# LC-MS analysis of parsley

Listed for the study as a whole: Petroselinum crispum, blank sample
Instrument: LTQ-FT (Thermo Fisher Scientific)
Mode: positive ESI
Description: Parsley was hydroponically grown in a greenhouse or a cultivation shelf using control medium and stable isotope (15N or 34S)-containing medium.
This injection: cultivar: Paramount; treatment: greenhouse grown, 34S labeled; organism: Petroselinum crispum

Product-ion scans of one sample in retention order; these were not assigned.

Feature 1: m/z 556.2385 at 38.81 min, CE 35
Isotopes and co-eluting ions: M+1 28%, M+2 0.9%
x=160.9703 intensity=4 / x=311.3047 intensity=6 / x=312.0990 intensity=9 / x=324.2910 intensity=8 / x=342.1118 intensity=19 / x=358.8821 intensity=4 / x=359.9564 intensity=16 / x=475.2513 intensity=4 / x=520.8673 intensity=6 / x=521.6989 intensity=100
x=532.9155 intensity=3 / x=538.5070 intensity=4 / x=539.3396 intensity=18 / x=547.9796 intensity=6

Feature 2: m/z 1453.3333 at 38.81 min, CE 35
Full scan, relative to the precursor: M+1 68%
x=945.4519 intensity=100

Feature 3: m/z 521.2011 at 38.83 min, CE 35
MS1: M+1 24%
x=260.2308 intensity=18 / x=273.1241 intensity=30 / x=283.0090 intensity=13 / x=341.1088 intensity=71 / x=345.1872 intensity=15 / x=359.2711 intensity=21 / x=371.1367 intensity=100 / x=372.1886 intensity=79 / x=389.1492 intensity=49 / x=439.3376 intensity=16
x=460.8676 intensity=13 / x=485.0738 intensity=16 / x=503.1674 intensity=51 / x=504.1191 intensity=11

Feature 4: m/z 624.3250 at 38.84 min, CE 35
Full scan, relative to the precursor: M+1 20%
x=190.9756 intensity=10 / x=279.0178 intensity=4 / x=367.0358 intensity=6 / x=409.0397 intensity=100 / x=570.1547 intensity=3 / x=570.9766 intensity=31

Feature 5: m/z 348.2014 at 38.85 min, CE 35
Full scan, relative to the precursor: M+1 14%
x=113.9510 intensity=12 / x=172.1420 intensity=14 / x=190.0311 intensity=22 / x=223.9250 intensity=11 / x=258.8109 intensity=11 / x=261.2267 intensity=21 / x=298.0915 intensity=11 / x=302.2966 intensity=33 / x=312.0591 intensity=23 / x=313.2255 intensity=13
x=320.3268 intensity=29 / x=321.2493 intensity=12 / x=330.0047 intensity=100 / x=331.1283 intensity=34

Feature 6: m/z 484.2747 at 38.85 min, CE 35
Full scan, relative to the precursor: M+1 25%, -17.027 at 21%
x=219.1781 intensity=5 / x=255.7474 intensity=6 / x=287.1256 intensity=5 / x=308.1234 intensity=5 / x=322.3355 intensity=7 / x=335.3239 intensity=5 / x=354.2566 intensity=5 / x=429.0988 intensity=5 / x=438.2566 intensity=10 / x=446.6553 intensity=5
x=448.2401 intensity=12 / x=466.2611 intensity=100 / x=467.3382 intensity=16 / x=484.2784 intensity=5

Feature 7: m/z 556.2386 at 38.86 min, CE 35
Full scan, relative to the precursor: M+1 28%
x=161.0240 intensity=7 / x=163.0960 intensity=4 / x=216.9535 intensity=3 / x=291.2669 intensity=3 / x=311.0764 intensity=13 / x=323.1794 intensity=19 / x=341.0707 intensity=54 / x=358.7311 intensity=18 / x=503.2527 intensity=8 / x=512.3740 intensity=3
x=519.1266 intensity=5 / x=520.1666 intensity=30 / x=520.8627 intensity=100 / x=538.2496 intensity=5

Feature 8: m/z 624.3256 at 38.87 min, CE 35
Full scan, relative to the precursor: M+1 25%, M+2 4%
x=191.0011 intensity=8 / x=234.9362 intensity=3 / x=279.0589 intensity=4 / x=367.0226 intensity=8 / x=409.0835 intensity=100 / x=570.8817 intensity=35

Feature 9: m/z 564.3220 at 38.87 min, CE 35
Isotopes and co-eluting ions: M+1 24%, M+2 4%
x=385.1503 intensity=100

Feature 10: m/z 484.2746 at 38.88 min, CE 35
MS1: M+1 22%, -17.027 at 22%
x=287.1224 intensity=13 / x=303.2883 intensity=7 / x=321.2256 intensity=20 / x=322.2514 intensity=23 / x=335.0399 intensity=7 / x=352.0944 intensity=6 / x=374.8328 intensity=6 / x=397.4635 intensity=4 / x=408.9851 intensity=4 / x=427.3451 intensity=5
x=448.2557 intensity=21 / x=466.3518 intensity=100 / x=467.3040 intensity=28 / x=475.9291 intensity=4

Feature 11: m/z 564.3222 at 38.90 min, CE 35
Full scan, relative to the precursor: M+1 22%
x=385.1359 intensity=100

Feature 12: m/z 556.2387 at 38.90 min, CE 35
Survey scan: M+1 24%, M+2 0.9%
x=311.0225 intensity=8 / x=323.0287 intensity=11 / x=341.1139 intensity=53 / x=358.9274 intensity=11 / x=393.1435 intensity=4 / x=417.2078 intensity=3 / x=463.3170 intensity=5 / x=494.2769 intensity=6 / x=495.7468 intensity=6 / x=519.5371 intensity=13
x=520.1563 intensity=27 / x=520.9048 intensity=100 / x=537.5493 intensity=12 / x=538.3198 intensity=14

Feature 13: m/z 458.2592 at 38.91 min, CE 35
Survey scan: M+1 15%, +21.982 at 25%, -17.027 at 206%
x=151.1631 intensity=16 / x=191.9501 intensity=38 / x=210.0093 intensity=41 / x=289.1815 intensity=20 / x=290.1865 intensity=16 / x=296.1732 intensity=23 / x=308.1174 intensity=17 / x=335.1166 intensity=13 / x=412.2755 intensity=25 / x=414.1762 intensity=100
x=436.1335 intensity=21 / x=440.1028 intensity=75 / x=440.9602 intensity=28 / x=449.2550 intensity=19

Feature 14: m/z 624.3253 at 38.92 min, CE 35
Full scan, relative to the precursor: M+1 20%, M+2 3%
x=191.1242 intensity=6 / x=278.8377 intensity=7 / x=301.1545 intensity=22 / x=368.1350 intensity=6 / x=409.0638 intensity=44 / x=410.1674 intensity=100 / x=463.0707 intensity=12 / x=487.3004 intensity=13 / x=535.8522 intensity=5 / x=559.2067 intensity=8
x=571.4415 intensity=8 / x=572.0978 intensity=36 / x=589.1275 intensity=14 / x=607.2441 intensity=42

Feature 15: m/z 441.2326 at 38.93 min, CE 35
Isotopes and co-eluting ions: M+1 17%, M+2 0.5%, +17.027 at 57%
x=137.0757 intensity=100 / x=138.0279 intensity=74 / x=147.1158 intensity=24 / x=277.1338 intensity=28 / x=279.2235 intensity=44 / x=289.1633 intensity=21 / x=387.0208 intensity=23 / x=395.2301 intensity=31 / x=396.4321 intensity=45 / x=404.9534 intensity=20
x=410.3246 intensity=28 / x=423.2831 intensity=93 / x=424.3433 intensity=27 / x=431.8647 intensity=58

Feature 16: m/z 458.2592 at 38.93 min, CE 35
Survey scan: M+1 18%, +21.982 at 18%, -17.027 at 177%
x=133.0148 intensity=12 / x=151.0574 intensity=21 / x=192.1079 intensity=48 / x=209.9977 intensity=51 / x=288.9326 intensity=17 / x=290.1837 intensity=17 / x=296.1950 intensity=12 / x=385.2830 intensity=10 / x=400.2054 intensity=11 / x=411.4550 intensity=19
x=413.2291 intensity=10 / x=414.3034 intensity=100 / x=440.2117 intensity=75 / x=441.3595 intensity=35

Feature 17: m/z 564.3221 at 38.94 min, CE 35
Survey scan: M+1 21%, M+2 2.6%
x=385.1654 intensity=100 / x=386.1675 intensity=5

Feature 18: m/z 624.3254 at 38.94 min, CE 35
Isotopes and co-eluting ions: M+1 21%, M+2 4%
x=191.0531 intensity=5 / x=192.0302 intensity=4 / x=278.8557 intensity=4 / x=280.0763 intensity=4 / x=301.1544 intensity=17 / x=366.9895 intensity=3 / x=368.1593 intensity=6 / x=409.0589 intensity=38 / x=410.1718 intensity=100 / x=449.4623 intensity=3
x=463.1442 intensity=5 / x=571.2029 intensity=5 / x=571.9594 intensity=37 / x=607.1879 intensity=21

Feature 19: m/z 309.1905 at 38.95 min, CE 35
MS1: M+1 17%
x=126.8462 intensity=9 / x=147.0455 intensity=31 / x=165.1008 intensity=26 / x=190.9517 intensity=9 / x=221.1250 intensity=11 / x=245.1520 intensity=20 / x=249.0602 intensity=10 / x=250.8063 intensity=8 / x=263.1850 intensity=32 / x=277.1525 intensity=11
x=281.1744 intensity=21 / x=291.2616 intensity=100 / x=292.1238 intensity=19 / x=294.2189 intensity=18

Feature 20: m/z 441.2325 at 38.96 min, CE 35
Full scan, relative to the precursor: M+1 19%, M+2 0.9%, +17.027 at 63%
x=136.9093 intensity=88 / x=138.0683 intensity=12 / x=273.1595 intensity=12 / x=279.1682 intensity=37 / x=327.2850 intensity=14 / x=339.0277 intensity=9 / x=352.7410 intensity=27 / x=365.8342 intensity=13 / x=394.9745 intensity=20 / x=397.2997 intensity=52
x=405.1667 intensity=10 / x=406.1767 intensity=19 / x=423.1483 intensity=100 / x=424.2295 intensity=15

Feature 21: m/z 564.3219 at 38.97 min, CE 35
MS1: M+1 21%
x=385.1279 intensity=100 / x=386.1735 intensity=4

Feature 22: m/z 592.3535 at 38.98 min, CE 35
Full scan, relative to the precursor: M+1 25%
x=297.1337 intensity=4 / x=385.1392 intensity=100

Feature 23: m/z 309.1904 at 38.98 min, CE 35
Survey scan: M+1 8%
x=126.9875 intensity=15 / x=147.0507 intensity=28 / x=164.9620 intensity=8 / x=236.9233 intensity=9 / x=249.0297 intensity=10 / x=251.2568 intensity=8 / x=261.2551 intensity=7 / x=263.2388 intensity=17 / x=265.1015 intensity=18 / x=273.1767 intensity=16
x=281.2281 intensity=23 / x=291.2091 intensity=100 / x=294.0531 intensity=24 / x=300.1890 intensity=8

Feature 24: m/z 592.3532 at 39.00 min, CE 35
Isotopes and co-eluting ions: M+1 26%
x=297.1422 intensity=3 / x=341.1927 intensity=3 / x=385.1306 intensity=100

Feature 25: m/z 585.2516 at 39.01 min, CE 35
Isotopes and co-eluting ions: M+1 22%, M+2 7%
x=245.1831 intensity=5 / x=395.1846 intensity=26 / x=416.6579 intensity=6 / x=422.0873 intensity=4 / x=423.2961 intensity=100 / x=424.4590 intensity=5 / x=520.8758 intensity=4 / x=522.8621 intensity=4 / x=540.2056 intensity=11 / x=541.3696 intensity=3
x=549.4402 intensity=9 / x=566.3272 intensity=21 / x=567.3372 intensity=17 / x=568.2396 intensity=4

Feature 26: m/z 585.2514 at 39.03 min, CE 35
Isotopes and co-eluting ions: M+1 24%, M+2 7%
x=244.8673 intensity=4 / x=360.2816 intensity=4 / x=391.2624 intensity=4 / x=395.4020 intensity=4 / x=409.1650 intensity=10 / x=423.2719 intensity=100 / x=461.0884 intensity=4 / x=512.0300 intensity=4 / x=525.2178 intensity=6 / x=527.3326 intensity=6
x=541.1878 intensity=12 / x=566.0962 intensity=4 / x=567.1578 intensity=32 / x=573.7497 intensity=6

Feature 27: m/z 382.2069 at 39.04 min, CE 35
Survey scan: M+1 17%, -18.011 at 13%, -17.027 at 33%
x=160.1024 intensity=15 / x=212.9104 intensity=38 / x=252.1891 intensity=27 / x=257.1207 intensity=18 / x=259.1730 intensity=36 / x=274.3131 intensity=18 / x=275.8648 intensity=26 / x=310.8705 intensity=16 / x=335.9472 intensity=57 / x=338.1426 intensity=36
x=354.2451 intensity=36 / x=364.2262 intensity=100 / x=365.2684 intensity=18 / x=366.1737 intensity=18

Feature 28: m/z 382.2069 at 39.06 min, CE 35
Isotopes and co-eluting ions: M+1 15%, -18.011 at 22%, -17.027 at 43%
x=203.0401 intensity=28 / x=216.1746 intensity=8 / x=222.2507 intensity=5 / x=261.1063 intensity=7 / x=280.1973 intensity=12 / x=292.1356 intensity=24 / x=298.1844 intensity=7 / x=301.1213 intensity=8 / x=325.8625 intensity=8 / x=337.9777 intensity=6
x=346.2542 intensity=27 / x=354.9758 intensity=43 / x=362.0651 intensity=9 / x=364.2879 intensity=100

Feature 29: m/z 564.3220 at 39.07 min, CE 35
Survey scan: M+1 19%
x=385.1633 intensity=52 / x=386.1895 intensity=89 / x=387.2004 intensity=100

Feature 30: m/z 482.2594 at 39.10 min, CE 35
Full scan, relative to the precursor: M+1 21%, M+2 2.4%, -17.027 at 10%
x=300.1620 intensity=48 / x=318.0803 intensity=32 / x=320.6561 intensity=8 / x=353.2950 intensity=10 / x=421.7583 intensity=12 / x=428.7494 intensity=11 / x=437.5323 intensity=7 / x=438.3202 intensity=37 / x=445.3727 intensity=7 / x=446.4632 intensity=49
x=447.1283 intensity=33 / x=464.2422 intensity=100 / x=465.1361 intensity=27 / x=472.8283 intensity=7
